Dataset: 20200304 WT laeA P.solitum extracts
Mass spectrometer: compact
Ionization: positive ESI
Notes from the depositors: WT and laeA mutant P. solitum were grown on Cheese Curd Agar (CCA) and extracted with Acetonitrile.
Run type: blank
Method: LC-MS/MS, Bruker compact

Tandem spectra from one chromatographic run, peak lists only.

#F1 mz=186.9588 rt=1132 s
Dominant, above 60% of base peak: 116.9719 | Major, 25-60%: 126.9671,128.9596,118.9654,113.9646 | Minor, 5-25%: 118.9408,97.9689,128.9375,100.9329,130.9830,99.9705,120.9653,127.9744,117.9829,98.9603,162.8962,100.9606,112.9538

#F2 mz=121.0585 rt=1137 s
Dominant, above 60% of base peak: 99.9479,109.9430 | Minor, 5-25%: 98.9619,97.9562,113.9644,104.9636 | Trace, below 5%: 117.9975,100.9451,107.9494,95.0488

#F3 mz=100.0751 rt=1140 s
Dominant, above 60% of base peak: 95.9537 | Major, 25-60%: 100.0729

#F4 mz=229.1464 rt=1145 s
Dominant, above 60% of base peak: 97.9682,118.9659,128.9610,113.9627,100.9312 | Major, 25-60%: 118.9413,128.9422,119.9739,114.9690,101.0592,100.9563 | Minor, 5-25%: 129.9702,117.9345,120.9646,136.9508,145.9298,141.9593,111.0405

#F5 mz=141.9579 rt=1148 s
Dominant, above 60% of base peak: 97.9702 | Major, 25-60%: 113.9652,118.9418,100.9315,128.9363 | Minor, 5-25%: 98.9808,99.9510,124.9645,96.0065,131.9744,114.9642,127.9609,96.9734,96.9599,99.9317,116.9802,126.9668,105.0426

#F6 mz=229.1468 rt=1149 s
Dominant, above 60% of base peak: 97.9680,118.9416,128.9601,118.9644 | Major, 25-60%: 100.9302,119.9751,100.9569,128.9404,113.9636,129.9689,120.9634 | Minor, 5-25%: 111.9715,116.9511,141.9579,117.9366,135.9416,101.0587,130.9677

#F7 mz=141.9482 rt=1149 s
Dominant, above 60% of base peak: 113.9635,97.9668 | Major, 25-60%: 118.9411,128.9341,100.9413,122.9670 | Minor, 5-25%: 116.9695,108.9570,98.9806,118.9629,136.9473,131.9722,137.9452,111.9699,104.0067,110.9620,117.9439,125.9399

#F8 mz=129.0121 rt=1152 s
Dominant, above 60% of base peak: 113.9628 | Major, 25-60%: 116.9724,96.0078,115.9624,126.9651,97.0079 | Minor, 5-25%: 122.9633,106.0128,97.9668,124.9625,118.9673,101.0232,97.9970,121.9700,111.9681,112.9633,117.9888,119.0487

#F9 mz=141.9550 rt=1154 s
Dominant, above 60% of base peak: 97.9689 | Major, 25-60%: 113.9632,118.9401,122.9643,116.9700 | Minor, 5-25%: 126.9673,128.9371,98.9846,100.9363,136.9541,118.9727,99.9348,119.0346,95.9507,130.9090,115.9447,127.9756,117.9470

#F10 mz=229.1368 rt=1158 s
Dominant, above 60% of base peak: 97.9682,118.9664 | Major, 25-60%: 118.9425,128.9603,119.9747,100.9317,113.9645,117.9351,128.9379,141.9592 | Minor, 5-25%: 101.0612,129.9702,100.9567,105.9348,145.9319,101.9613,130.9606,116.9627

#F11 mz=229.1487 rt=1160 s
Dominant, above 60% of base peak: 97.9674 | Major, 25-60%: 118.9682,128.9633,117.9324,119.9737,100.9337 | Minor, 5-25%: 114.9703,118.9438,113.9629,129.9707,101.0592,120.9693,131.9702,128.9409,130.9724,135.9471,126.9685,180.9060

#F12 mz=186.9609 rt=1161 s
Dominant, above 60% of base peak: 116.9716,126.9665 | Major, 25-60%: 97.9673,113.9622 | Minor, 5-25%: 127.9750,118.9668,117.9771,98.9623,133.0108,118.9424,128.9398,99.9512,100.9316,131.9704,119.9733,151.0273,152.9012,128.9582

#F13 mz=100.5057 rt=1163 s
Dominant, above 60% of base peak: 98.9807,95.9566 | Major, 25-60%: 97.9319,97.9662

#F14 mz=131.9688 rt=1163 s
Dominant, above 60% of base peak: 113.9643 | Major, 25-60%: 97.0099,115.9632,98.0065 | Minor, 5-25%: 124.9632,96.0078,122.9628,117.9566,126.9612,99.9440,131.9724,106.0146,107.0108,128.9607,112.9645,95.0118,118.9672,103.0152

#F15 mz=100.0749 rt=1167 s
Dominant, above 60% of base peak: 95.9550,97.9306,97.9684

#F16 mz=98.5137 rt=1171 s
Dominant, above 60% of base peak: 96.0089 | Major, 25-60%: 97.0081,95.9523,96.9739

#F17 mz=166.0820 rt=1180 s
Dominant, above 60% of base peak: 103.0527,120.0802 | Minor, 5-25%: 113.9613,97.9674,121.0842,104.0622,151.0244,105.0658,102.0620,100.9360,130.9632,152.9633 | Trace, below 5%: 102.9575,112.9811,128.9328,149.9866,109.9424,126.9767

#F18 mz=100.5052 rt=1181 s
Dominant, above 60% of base peak: 98.9603,95.9566 | Major, 25-60%: 97.0067

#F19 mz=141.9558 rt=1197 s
Dominant, above 60% of base peak: 97.9681 | Major, 25-60%: 113.9623,118.9425 | Minor, 5-25%: 100.9332,121.9648,128.9368,131.9714,98.9827,98.9690,95.9717 | Trace, below 5%: 136.9509,116.9695,117.9460,126.9657,103.0404,99.9360,102.0170,96.0088

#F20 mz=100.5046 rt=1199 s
Dominant, above 60% of base peak: 98.9843 | Major, 25-60%: 95.9545

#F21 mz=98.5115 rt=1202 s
Dominant, above 60% of base peak: 96.0086,95.9524 | Minor, 5-25%: 97.0093

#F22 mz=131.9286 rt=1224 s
Dominant, above 60% of base peak: 113.9632 | Major, 25-60%: 97.0069,98.0060,96.0089,115.9635 | Minor, 5-25%: 124.9618,104.0083,117.9658,122.9642,108.9178,126.9648,107.0054,116.9646,121.9687,130.0637,119.9555,107.0241,103.0525

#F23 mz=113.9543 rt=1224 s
Dominant, above 60% of base peak: 98.0052 | Major, 25-60%: 107.0111,100.9442,96.0787,97.0635 | Minor, 5-25%: 99.9484,105.0142,108.9588,97.0846,97.9706,102.9996,104.0081,108.0160,95.9698,99.0036,96.0093
